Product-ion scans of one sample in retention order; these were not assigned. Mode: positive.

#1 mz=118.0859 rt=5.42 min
99.531:129 118.085:999

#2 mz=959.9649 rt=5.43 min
177.135:448 226.948:392 263.099:384 276.923:400 464.238:400 472.970:512 485.166:496 734.435:496 868.743:503 959.963:999

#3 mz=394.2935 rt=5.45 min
91.065:276 150.023:373 276.169:339 292.051:247 313.199:253 318.960:247 329.202:304 354.860:253 369.245:344 394.295:999

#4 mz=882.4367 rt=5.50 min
109.064:984 155.067:666 207.100:970 217.106:825 343.121:666 421.250:811 495.158:782 562.524:999 614.220:883 821.396:753

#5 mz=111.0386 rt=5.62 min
79.019:717 87.005:845 96.008:999 97.032:999 99.010:679 100.105:551 109.025:922 111.037:768

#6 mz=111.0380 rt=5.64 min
87.004:970 88.025:999 96.007:725 97.024:891 108.023:529 109.033:509

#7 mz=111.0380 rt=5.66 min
79.018:513 87.003:999 88.020:943 92.013:215 96.006:555 97.031:472 98.031:458 99.010:506

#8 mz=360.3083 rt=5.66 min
105.032:173 114.093:177 132.095:201 152.117:208 163.074:239 255.228:440 255.261:173 256.228:295 299.986:177 360.305:999

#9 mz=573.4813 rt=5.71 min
138.133:105 160.055:108 160.131:999 161.133:114 247.058:108 256.171:114 339.285:114 440.374:408 441.380:107 573.482:898

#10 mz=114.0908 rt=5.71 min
78.744:100 82.533:259 96.076:229 114.093:999

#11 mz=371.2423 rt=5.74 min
97.102:156 109.098:100 120.104:108 175.035:73 199.136:83 209.082:77 255.232:999 297.094:80 315.254:86 354.168:77

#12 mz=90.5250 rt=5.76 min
88.022:999 88.324:186 88.521:619

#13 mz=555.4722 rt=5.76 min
98.102:214 116.105:207 142.124:217 160.132:999 163.108:194 321.274:194 497.288:221 508.267:238 523.316:197 555.472:996

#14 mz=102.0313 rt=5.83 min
86.612:79 88.023:322 88.098:32 97.027:999 99.531:317

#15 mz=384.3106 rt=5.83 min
85.034:765 155.138:999 168.037:702 241.214:859 246.929:702 313.202:656 318.949:984 325.243:921 338.936:749 382.336:781

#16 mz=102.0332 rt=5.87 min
79.017:463 88.022:999 95.112:248 97.030:476

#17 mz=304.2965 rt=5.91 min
80.946:176 91.055:213 103.080:182 107.967:167 113.055:170 177.050:213 179.141:176 212.241:220 287.199:198 304.295:999

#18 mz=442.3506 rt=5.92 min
85.026:260 111.113:233 140.067:241 175.032:233 184.997:229 232.926:245 302.695:229 383.363:214 407.302:214 442.350:999

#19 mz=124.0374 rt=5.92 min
91.026:257 100.035:984 109.040:999

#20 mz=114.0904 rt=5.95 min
102.506:317 114.090:999

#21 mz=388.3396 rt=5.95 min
148.077:289 208.895:202 269.245:999 270.250:260 287.139:318 287.904:318 316.183:352 355.277:277 386.328:970 388.340:629

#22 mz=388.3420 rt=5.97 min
135.001:222 147.089:278 268.776:214 269.244:999 273.109:230 279.201:230 368.147:234 369.189:186 386.323:246 388.343:856

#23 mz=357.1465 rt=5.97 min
111.121:756 142.938:918 154.167:783 191.087:675 214.143:621 236.936:553 262.227:526 263.032:999 281.171:486 355.157:810

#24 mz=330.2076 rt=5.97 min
83.083:879 149.064:999 163.072:775 166.161:686 211.952:775 228.915:820 250.942:581 253.214:865 289.087:537 315.197:581

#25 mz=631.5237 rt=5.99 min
97.098:555 160.131:761 231.230:380 261.232:396 319.237:484 345.811:420 430.253:476 444.283:500 498.413:380 631.526:999

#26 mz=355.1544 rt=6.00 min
142.919:611 153.016:999 188.979:708 287.156:694 288.927:555 291.039:569 329.047:763 331.187:541 331.301:736 353.185:721

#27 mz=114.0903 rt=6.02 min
79.618:819 83.038:831 111.495:541 114.089:999

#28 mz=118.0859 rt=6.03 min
91.843:188 110.502:67 111.528:50 118.084:999

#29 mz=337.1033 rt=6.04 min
88.123:450 89.060:360 221.193:311 278.885:287 293.149:279 293.190:450 296.132:287 297.108:385 313.041:410 337.104:999

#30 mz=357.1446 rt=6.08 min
107.089:521 112.081:478 220.933:369 257.037:391 273.135:420 295.072:232 304.850:413 310.184:268 331.218:217 357.143:999

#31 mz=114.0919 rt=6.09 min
94.545:149 114.090:999

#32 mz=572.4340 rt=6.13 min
103.042:423 133.083:515 185.189:553 293.211:446 353.361:569 393.223:553 445.176:469 510.201:461 537.494:453 572.435:999

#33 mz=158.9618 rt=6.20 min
90.978:999 141.090:435 152.260:41

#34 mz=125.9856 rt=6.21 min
125.032:999 126.045:213

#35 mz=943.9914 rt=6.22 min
207.175:469 226.946:372 237.108:455 243.078:400 250.174:407 368.764:386 431.756:393 498.188:386 553.143:413 943.994:999

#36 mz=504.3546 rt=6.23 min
120.990:684 137.063:621 239.154:579 293.173:505 328.164:642 393.168:736 443.211:526 467.319:505 483.233:515 504.351:999

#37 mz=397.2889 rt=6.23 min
95.049:893 167.110:759 182.899:733 255.233:586 335.214:586 337.202:653 337.226:799 348.196:973 352.897:626 395.149:999

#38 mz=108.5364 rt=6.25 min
88.507:140 89.507:485 98.011:59 98.511:999

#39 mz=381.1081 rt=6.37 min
107.965:477 281.137:394 293.197:486 344.227:330 355.910:147 381.108:999

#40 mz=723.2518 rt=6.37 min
211.090:272 287.179:216 299.078:216 331.960:212 354.176:221 365.133:311 381.109:999 382.114:221 388.797:225 707.380:216

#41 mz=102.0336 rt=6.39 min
79.019:435 88.022:999 97.026:568

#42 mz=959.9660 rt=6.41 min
226.955:450 365.162:366 395.825:379 444.178:405 770.965:398 826.941:392 852.600:398 917.240:450 938.622:379 959.974:999

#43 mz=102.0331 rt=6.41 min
79.088:98 80.015:221 84.958:315 88.003:221 88.023:999 97.029:615

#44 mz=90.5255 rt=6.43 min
88.022:999

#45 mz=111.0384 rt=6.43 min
79.016:632 87.003:999 88.020:92 96.012:700 97.026:597 99.010:505 106.022:804 109.015:758

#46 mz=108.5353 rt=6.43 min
87.005:500 97.514:472 98.009:368 98.511:999 98.534:104 107.021:146

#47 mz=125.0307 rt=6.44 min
93.957:709 100.025:999

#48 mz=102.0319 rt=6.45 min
79.017:693 84.957:337 88.023:999 91.022:80 97.029:368 99.884:86 100.037:460

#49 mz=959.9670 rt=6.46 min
216.924:442 286.984:389 351.230:511 387.105:412 440.249:404 587.060:473 746.359:435 957.556:389 957.992:397 959.966:999

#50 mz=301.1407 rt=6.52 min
82.946:177 142.943:306 210.164:220 211.134:236 247.236:247 259.046:285 265.106:349 301.138:999

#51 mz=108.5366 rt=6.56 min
90.948:289 96.071:192 98.512:999 98.561:53 98.613:134 98.674:107 107.027:331

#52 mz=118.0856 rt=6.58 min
103.016:294 118.086:999

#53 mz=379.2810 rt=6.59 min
93.068:189 172.974:158 185.124:167 249.112:233 265.174:148 267.191:170 275.258:145 355.055:205 363.208:205 379.279:999

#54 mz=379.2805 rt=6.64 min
80.945:212 203.086:232 235.900:166 266.834:166 289.050:196 294.158:219 333.886:196 339.226:245 345.241:193 379.279:999

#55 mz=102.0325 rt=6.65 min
88.025:679 97.027:425 100.033:999

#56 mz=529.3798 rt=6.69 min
101.062:369 133.087:999 166.092:395 177.110:898 222.064:422 301.273:711 520.865:641 523.337:470 527.332:491 529.377:449

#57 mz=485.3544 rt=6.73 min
89.059:726 100.123:448 133.085:702 221.134:999 239.150:466 324.158:515 338.249:569 395.225:648 395.252:490 476.844:926

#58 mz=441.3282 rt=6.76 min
102.064:417 133.085:999 195.122:417 221.135:570 232.126:510 349.224:409 424.308:457 433.310:477 433.807:469 435.290:562

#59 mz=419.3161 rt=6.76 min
133.086:896 188.102:382 254.143:522 318.194:999 326.709:563 329.184:563 410.801:736 411.298:913 413.279:428 413.782:452

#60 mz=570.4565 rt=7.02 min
133.084:790 134.090:503 161.113:457 221.135:457 268.183:674 323.299:465 371.228:759 407.206:480 541.483:643 553.422:999

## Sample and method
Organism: Homo sapiens
Mass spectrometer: maXis
Time: week 8.5
Material: skin swab, Armpit
Treatment: personal products resumed
Clinical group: healthy
Method: C18 positive ESI, maXis Q-TOF
Study: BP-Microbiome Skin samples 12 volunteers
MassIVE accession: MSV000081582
